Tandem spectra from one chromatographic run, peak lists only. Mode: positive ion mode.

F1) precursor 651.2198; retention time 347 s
  337.106, 100%
  338.107, 27%
  365.145, 17%
  363.043, 16%
  294.832, 14%
  355.133, 14%
  366.114, 14%
  294.040, 14%
  227.131, 13%
  337.780, 13%

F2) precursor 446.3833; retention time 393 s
  446.382, 100%
  227.053, 15%
  77.965, 14%
  125.094, 12%
  305.209, 12%
  47.015, 12%
  112.021, 12%
  275.008, 12%
  326.203, 11%
  187.115, 11%

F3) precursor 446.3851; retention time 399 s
  446.385, 100%
  236.151, 10%
  315.320, 8%
  373.154, 7%
  439.467, 7%
  144.103, 7%
  87.043, 7%
  301.140, 7%
  168.040, 6%
  131.070, 6%

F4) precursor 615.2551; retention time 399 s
  337.104, 100%
  338.106, 17%
  301.144, 13%
  335.130, 10%
  371.165, 9%
  155.118, 7%
  148.123, 7%
  339.289, 7%
  372.203, 7%
  529.122, 7%

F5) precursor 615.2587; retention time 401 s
  337.107, 100%
  338.108, 55%
  334.934, 13%
  90.064, 13%
  413.918, 12%
  251.114, 12%
  572.224, 12%
  613.331, 12%
  128.956, 11%
  537.215, 11%

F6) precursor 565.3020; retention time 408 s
  339.286, 100%
  340.286, 28%
  339.331, 18%
  230.990, 17%
  369.110, 16%
  155.182, 14%
  363.904, 13%
  225.235, 13%
  530.335, 13%
  314.245, 13%

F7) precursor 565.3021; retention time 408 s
  339.288, 100%
  340.285, 34%
  212.981, 20%
  230.997, 14%
  565.310, 13%
  249.003, 12%
  339.340, 12%
  324.264, 11%
  261.810, 10%
  297.977, 10%

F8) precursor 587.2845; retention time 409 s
  587.282, 100%
  241.009, 11%
  495.292, 10%
  239.146, 10%
  270.988, 10%
  555.192, 10%
  269.025, 10%
  300.966, 9%
  164.941, 9%
  385.180, 9%

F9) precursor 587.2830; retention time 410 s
  587.285, 100%
  213.109, 18%
  151.148, 17%
  337.102, 16%
  159.032, 15%
  375.273, 15%
  172.950, 15%
  459.323, 15%
  270.985, 13%
  291.117, 13%

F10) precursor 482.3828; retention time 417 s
  395.315, 100%
  379.317, 48%
  396.316, 38%
  337.105, 24%
  397.336, 15%
  338.106, 13%
  172.023, 12%
  133.085, 12%
  153.961, 12%
  205.195, 11%

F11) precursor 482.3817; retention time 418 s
  395.313, 100%
  337.102, 33%
  379.322, 28%
  380.321, 18%
  396.319, 12%
  397.323, 11%
  379.388, 9%
  116.071, 9%
  238.964, 9%
  253.043, 8%

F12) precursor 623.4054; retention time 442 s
  623.411, 100%
  605.394, 14%
  606.390, 13%
  346.233, 10%
  550.332, 10%
  606.422, 9%
  387.187, 9%
  123.041, 9%
  309.132, 9%
  381.164, 9%

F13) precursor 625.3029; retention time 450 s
  625.303, 100%
  552.273, 40%
  566.281, 29%
  565.282, 21%
  371.166, 15%
  623.409, 14%
  372.175, 14%
  551.259, 13%
  605.392, 13%
  519.192, 11%

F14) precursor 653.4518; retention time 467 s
  349.211, 100%
  337.103, 29%
  350.217, 25%
  166.089, 11%
  204.072, 9%
  471.030, 9%
  351.215, 8%
  152.846, 8%
  224.044, 8%
  337.172, 8%

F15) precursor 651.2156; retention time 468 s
  337.108, 100%
  522.250, 24%
  338.106, 22%
  349.212, 17%
  345.239, 17%
  176.064, 15%
  266.972, 15%
  313.066, 14%
  339.113, 14%
  450.124, 14%

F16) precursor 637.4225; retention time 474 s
  637.425, 100%
  591.388, 12%
  351.192, 11%
  326.185, 11%
  295.167, 10%
  309.184, 9%
  172.122, 8%
  249.906, 8%
  89.060, 8%
  157.963, 8%

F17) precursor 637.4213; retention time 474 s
  637.423, 100%
  295.169, 10%
  546.376, 6%
  403.103, 6%
  291.086, 5%
  176.070, 5%
  453.750, 5%
  498.286, 5%
  545.364, 5%
  247.171, 5%

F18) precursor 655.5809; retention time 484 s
  339.287, 100%
  337.109, 63%
  340.293, 23%
  341.293, 9%
  338.112, 9%
  341.153, 6%
  289.278, 6%
  397.095, 6%
  194.108, 5%
  342.283, 5%

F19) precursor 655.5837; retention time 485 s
  339.288, 100%
  337.105, 40%
  340.290, 23%
  336.870, 10%
  80.952, 10%
  187.151, 9%
  341.307, 8%
  136.120, 8%
  307.836, 8%
  277.900, 8%

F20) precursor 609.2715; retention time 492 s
  609.268, 100%
  550.262, 49%
  351.225, 27%
  337.105, 26%
  478.243, 24%
  536.254, 16%
  551.267, 15%
  140.066, 15%
  174.079, 15%
  360.790, 15%

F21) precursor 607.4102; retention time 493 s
  607.409, 100%
  550.266, 16%
  547.226, 15%
  605.457, 15%
  111.083, 12%
  124.073, 12%
  533.250, 12%
  531.255, 11%
  93.079, 11%
  605.402, 10%

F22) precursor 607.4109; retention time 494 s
  607.410, 100%
  424.270, 15%
  515.354, 14%
  219.088, 14%
  291.917, 13%
  195.098, 12%
  219.061, 12%
  143.048, 12%
  327.181, 12%
  245.150, 12%

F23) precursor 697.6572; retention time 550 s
  360.325, 100%
  361.328, 22%
  158.976, 13%
  148.012, 13%
  283.201, 12%
  261.961, 11%
  361.417, 11%
  318.165, 10%
  175.948, 10%
  384.225, 10%

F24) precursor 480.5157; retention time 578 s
  480.516, 100%
  256.268, 18%
  184.890, 12%
  337.106, 12%
  251.137, 8%
  338.115, 7%
  116.994, 7%
  228.234, 7%
  185.890, 7%
  196.864, 7%

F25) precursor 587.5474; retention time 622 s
  587.544, 100%
  233.022, 18%
  151.087, 13%
  470.302, 13%
  190.033, 13%
  305.028, 13%
  218.926, 13%
  338.122, 12%
  409.272, 12%
  203.003, 11%

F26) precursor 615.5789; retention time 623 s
  615.576, 100%
  147.017, 17%
  150.133, 14%
  197.010, 14%
  251.134, 14%
  613.495, 14%
  99.040, 13%
  223.155, 13%
  175.031, 12%
  246.952, 12%

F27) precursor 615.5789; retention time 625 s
  615.580, 100%
  158.972, 22%
  255.068, 18%
  106.969, 15%
  294.123, 15%
  107.973, 14%
  315.205, 14%
  161.061, 13%
  371.157, 13%
  162.921, 13%

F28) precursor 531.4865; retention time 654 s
  531.485, 100%
  226.945, 13%
  216.103, 12%
  163.009, 12%
  408.224, 12%
  210.053, 11%
  334.837, 11%
  173.094, 11%
  269.103, 11%
  167.036, 11%

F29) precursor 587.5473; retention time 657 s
  587.548, 100%
  109.101, 16%
  162.999, 15%
  90.974, 14%
  407.942, 14%
  357.212, 13%
  189.026, 13%
  209.072, 13%
  338.129, 13%
  472.162, 13%

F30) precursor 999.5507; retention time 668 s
  337.105, 100%
  338.110, 33%
  686.426, 12%
  685.432, 9%
  412.844, 7%
  337.165, 6%
  335.181, 6%
  329.306, 5%
  665.759, 5%
  208.886, 5%

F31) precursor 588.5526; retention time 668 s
  588.545, 100%
  216.923, 51%
  227.197, 47%
  283.267, 40%
  417.362, 34%
  208.896, 34%
  233.028, 32%
  237.120, 32%
  206.996, 31%
  206.898, 31%

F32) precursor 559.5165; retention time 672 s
  559.517, 100%
  249.154, 24%
  162.994, 22%
  226.951, 19%
  152.016, 14%
  204.888, 14%
  233.967, 14%
  254.826, 14%
  223.099, 13%
  121.067, 13%

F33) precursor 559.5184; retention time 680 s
  559.513, 100%
  203.029, 13%
  218.938, 13%
  158.966, 12%
  90.980, 11%
  295.092, 11%
  435.277, 11%
  218.048, 11%
  147.011, 11%
  337.102, 11%

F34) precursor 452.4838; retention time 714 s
  452.484, 100%
  228.235, 27%
  189.993, 16%
  87.978, 15%
  123.128, 15%
  256.287, 15%
  135.005, 15%
  213.006, 14%
  257.264, 14%
  199.962, 14%

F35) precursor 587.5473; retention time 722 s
  587.547, 100%
  190.025, 22%
  218.920, 22%
  216.924, 21%
  128.952, 16%
  337.104, 16%
  273.107, 15%
  209.084, 13%
  213.017, 13%
  272.145, 13%

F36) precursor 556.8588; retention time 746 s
  226.953, 100%
  216.925, 63%
  158.965, 57%
  335.157, 48%
  293.032, 46%
  229.058, 45%
  81.081, 44%
  310.885, 43%
  437.981, 42%
  243.948, 41%

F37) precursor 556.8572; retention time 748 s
  226.951, 100%
  354.899, 50%
  218.921, 50%
  216.924, 41%
  133.085, 34%
  236.950, 34%
  283.017, 31%
  329.038, 31%
  175.134, 31%
  412.007, 30%

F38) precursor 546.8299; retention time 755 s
  216.924, 100%
  135.007, 30%
  218.923, 30%
  337.102, 16%
  284.923, 16%
  351.168, 15%
  148.092, 15%
  354.903, 15%
  206.888, 15%
  253.136, 15%

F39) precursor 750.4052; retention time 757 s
  709.384, 100%
  711.381, 61%
  710.388, 41%
  510.564, 14%
  712.390, 12%
  216.921, 11%
  431.013, 8%
  311.289, 8%
  498.576, 8%
  156.110, 8%

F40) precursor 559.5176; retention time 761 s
  559.513, 100%
  158.968, 18%
  216.921, 15%
  243.746, 13%
  211.101, 12%
  124.082, 12%
  135.093, 12%
  135.005, 11%
  248.019, 11%
  103.052, 11%

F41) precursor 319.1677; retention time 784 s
  319.166, 100%
  213.114, 64%
  237.110, 45%
  238.110, 39%
  279.136, 19%
  302.147, 16%
  278.140, 15%
  107.062, 15%
  212.102, 14%
  236.106, 13%

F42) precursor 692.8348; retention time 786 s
  226.951, 100%
  216.925, 36%
  362.931, 23%
  352.898, 21%
  218.923, 15%
  212.089, 15%
  145.021, 12%
  354.893, 12%
  158.965, 12%
  430.224, 12%

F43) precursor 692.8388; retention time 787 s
  226.953, 100%
  216.923, 63%
  352.896, 27%
  158.968, 24%
  284.908, 15%
  227.962, 14%
  218.919, 13%
  90.979, 13%
  352.941, 11%
  430.915, 9%

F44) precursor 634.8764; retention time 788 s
  226.954, 100%
  158.966, 26%
  362.921, 12%
  216.917, 12%
  278.859, 11%
  535.333, 11%
  263.957, 10%
  476.404, 10%
  229.953, 10%
  90.982, 10%

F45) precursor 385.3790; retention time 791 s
  324.324, 100%
  325.330, 20%
  77.046, 16%
  325.375, 15%
  158.966, 13%
  301.060, 11%
  265.147, 11%
  213.127, 10%
  262.113, 10%
  301.108, 9%

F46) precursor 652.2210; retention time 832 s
  337.107, 100%
  338.111, 21%
  192.996, 13%
  287.890, 12%
  132.994, 12%
  506.673, 11%
  467.685, 11%
  446.900, 10%
  383.979, 10%
  423.894, 10%

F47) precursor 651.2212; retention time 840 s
  337.103, 100%
  247.002, 18%
  338.108, 18%
  233.074, 15%
  412.177, 15%
  506.820, 12%
  107.971, 11%
  445.669, 11%
  611.531, 11%
  329.212, 11%

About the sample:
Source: Porites
MS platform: maXis
Study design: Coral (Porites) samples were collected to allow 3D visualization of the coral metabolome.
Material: coral tissue
Title: 3D Coral Metabolomics
